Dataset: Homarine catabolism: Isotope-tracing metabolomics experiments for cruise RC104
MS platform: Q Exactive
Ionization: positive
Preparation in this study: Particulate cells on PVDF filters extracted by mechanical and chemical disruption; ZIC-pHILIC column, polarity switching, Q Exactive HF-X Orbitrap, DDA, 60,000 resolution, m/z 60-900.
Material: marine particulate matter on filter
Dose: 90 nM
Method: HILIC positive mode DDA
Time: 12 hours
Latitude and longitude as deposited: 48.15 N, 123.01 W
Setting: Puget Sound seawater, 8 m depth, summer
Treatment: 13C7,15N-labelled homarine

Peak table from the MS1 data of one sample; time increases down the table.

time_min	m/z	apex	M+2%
13.51	163.0752	6.8e3	-
13.53	194.0845	3.7e4	-
13.53	304.1612	1.2e4	-
13.53	354.9774	9.7e3	-
13.53	86.0799	7.3e3	-
13.55	240.9980	4.4e4	-
13.55	301.9855	2.7e4	-
13.55	243.0162	8.5e3	-
13.57	453.9737	1.6e4	-
13.57	115.0602	1.5e4	-
13.57	76.0763	1.2e4	-
13.57	165.1466	1.0e4	-
13.57	61.0485	8.3e3	-
13.57	288.9999	7.5e3	-
13.57	131.0815	7.5e3	-
13.57	123.0157	7.5e3	-
13.60	112.0508	1.2e4	-
13.60	89.0602	8.6e3	-
13.62	95.0495	4.1e4	-
13.62	236.9530	1.0e4	-
13.62	95.0859	7.9e3	-
13.62	159.0171	7.9e3	-
13.62	133.0972	7.0e3	-
13.65	171.9592	4.2e4	-
13.65	101.9846	3.0e4	-
13.65	247.9602	2.3e4	-
13.65	99.5315	1.8e4	-
13.65	522.2024	1.5e4	-
13.65	524.8961	1.1e4	-
13.65	186.1852	7.7e3	-
13.65	394.0064	7.4e3	-
13.65	269.9737	7.0e3	-
13.65	145.0276	6.9e3	-
13.67	124.0039	2.4e4	-
13.67	334.0893	1.8e4	-
13.67	237.0007	1.3e4	-
13.67	280.0018	1.1e4	-
13.67	498.9499	1.1e4	-
13.67	257.1527	9.1e3	-
13.67	140.0167	7.0e3	-
13.67	240.1421	6.8e3	-
13.70	179.9967	2.6e4	-
13.70	154.9477	1.8e4	-
13.70	182.0339	1.2e4	-
13.70	220.9194	1.1e4	-
13.70	315.9983	7.9e3	-
13.70	117.0660	6.9e3	-
13.70	187.1440	6.8e3	-
13.72	304.9366	1.0e4	-
13.72	181.9942	9.3e3	-
13.72	133.0634	8.5e3	-
13.74	496.9170	2.3e4	-
13.74	95.0475	2.1e4	-
13.74	301.9887	1.3e4	-
13.74	345.9414	1.2e4	-
13.74	230.2476	9.4e3	-
13.74	163.5245	8.7e3	-
13.74	117.1024	8.2e3	-
13.74	163.0752	7.9e3	-
13.74	112.0872	6.8e3	-
13.74	359.1383	6.7e3	-
13.76	233.9803	2.9e4	-
13.76	212.9382	1.3e4	-
13.76	352.2590	1.2e4	-
13.76	240.9854	7.1e3	-
13.79	238.9879	2.5e4	-
13.79	190.9563	2.0e4	-
13.79	130.9328	1.9e4	-
13.79	498.9144	1.2e4	-
13.79	329.9638	8.9e3	-
13.79	171.1855	8.2e3	-
13.79	99.0921	7.2e3	-
13.79	649.8812	7.0e3	-
13.81	346.9496	1.3e4	-
13.81	183.0348	8.8e3	-
13.81	224.9872	7.1e3	-
13.84	138.0549	8.8e3	-
13.84	147.0077	8.7e3	-
13.84	170.0269	7.8e3	-
13.84	104.0372	7.8e3	-
13.84	123.0659	7.8e3	-
13.84	226.1800	7.0e3	-
13.84	141.0220	6.9e3	-
13.86	184.0372	1.2e4	-
13.86	558.9172	8.7e3	-
13.86	300.9652	7.4e3	-
13.86	642.8865	6.8e3	-
13.88	98.9887	7.2e3	-
13.88	199.1691	6.8e3	-
13.91	194.0844	3.5e4	-
13.91	414.9802	1.9e4	-
13.91	368.9574	1.2e4	-
13.91	128.9535	1.0e4	-
13.91	315.0034	8.0e3	-
13.91	154.0048	7.6e3	-
13.91	158.0964	7.5e3	-
13.91	169.0469	7.1e3	-
13.91	384.4024	6.9e3	-
13.93	267.9762	2.4e4	-
13.93	294.9785	9.4e3	-
13.93	304.9927	9.0e3	-
13.93	130.1338	7.7e3	-
13.93	354.9772	7.0e3	-
13.96	96.9577	2.4e4	-
13.96	123.3941	1.2e4	-
13.96	390.9391	1.2e4	-
13.96	497.9180	1.1e4	-
13.96	183.0782	9.0e3	-
13.96	206.9338	8.7e3	-
13.96	344.9551	8.2e3	-
13.96	149.1172	8.1e3	-
13.96	164.6118	7.9e3	-
13.96	128.1433	7.2e3	-
13.96	89.0602	6.9e3	-
13.96	63.0641	6.9e3	-
13.98	502.9140	1.0e4	-
13.98	242.9955	8.3e3	-
14.01	178.0824	9.0e3	-
14.01	382.9579	7.3e3	-
14.01	240.9854	7.3e3	-
14.03	186.9439	1.0e4	-
14.03	98.0716	1.0e4	-
14.03	96.0448	9.7e3	-
14.03	132.9658	9.5e3	-
14.03	134.0964	8.1e3	-
14.03	109.1015	7.4e3	-
14.03	353.9806	7.1e3	-
14.03	499.9510	6.7e3	-
14.05	232.9835	3.1e4	-
14.05	223.0207	1.3e4	-
14.05	117.0661	8.8e3	-
14.05	145.9342	8.5e3	-
14.08	239.9847	3.3e4	-
14.08	412.9472	1.9e4	-
14.08	219.9892	1.7e4	-
14.08	166.0733	9.6e3	-
14.08	162.9289	9.6e3	-
14.08	648.8836	9.3e3	-
14.08	74.5312	8.6e3	-
14.08	295.9779	8.3e3	-
14.08	256.9754	7.6e3	-
14.08	669.8654	7.1e3	-
14.12	188.9233	7.6e3	-
14.12	414.9448	6.8e3	-
14.14	162.9843	7.0e3	-
14.14	309.9535	6.8e3	-
14.17	523.8952	1.5e4	-
14.17	517.8906	1.3e4	-
14.17	197.9718	9.3e3	-
14.17	375.1158	6.9e3	-
14.17	142.0037	6.9e3	-
14.19	229.9497	1.2e4	-
14.19	186.0359	1.1e4	-
14.19	261.9458	8.6e3	-
14.19	301.9516	8.0e3	-
14.22	95.0495	4.2e4	-
14.22	223.9865	2.5e4	-
14.22	131.1179	2.0e4	-
14.22	239.9639	2.0e4	-
14.22	324.9677	8.4e3	-
14.22	196.9752	7.4e3	-
14.22	273.1264	6.9e3	-
14.24	120.9724	3.0e4	-
14.24	434.9292	9.1e3	-
14.24	253.9520	8.6e3	-
14.24	86.0799	7.9e3	-
14.24	374.9617	7.8e3	-
14.24	141.1133	7.5e3	-
14.24	83.0393	7.5e3	-
14.24	183.0349	7.5e3	-
14.26	253.9646	3.2e4	-
14.26	255.9622	9.7e3	-
14.26	62.9824	9.3e3	-
14.26	104.0372	7.5e3	-
14.26	499.9509	7.3e3	-
14.26	290.2686	7.2e3	-
14.26	65.0267	6.7e3	-
14.29	222.0239	1.0e4	-
14.29	123.0660	9.2e3	-
14.29	684.2547	8.7e3	-
14.29	283.9537	7.1e3	-
14.31	198.0099	3.6e4	-
14.31	156.9825	2.3e4	-
14.31	319.1149	1.0e4	-
14.31	273.2533	9.3e3	-
14.31	147.0077	8.0e3	-
14.31	99.0557	7.7e3	-
14.31	140.0167	7.2e3	-
14.31	165.0120	7.1e3	-
14.33	384.4023	7.3e3	-
14.36	282.9694	3.4e4	-
14.36	240.9564	1.5e4	-
14.36	349.9678	1.1e4	-
14.36	298.9468	1.1e4	-
14.36	230.2476	7.2e3	-
14.38	299.9809	3.3e4	-
14.38	304.9771	9.3e3	-
14.41	270.1479	3.0e4	-
14.41	143.0395	1.3e4	-
14.41	336.3257	8.4e3	-
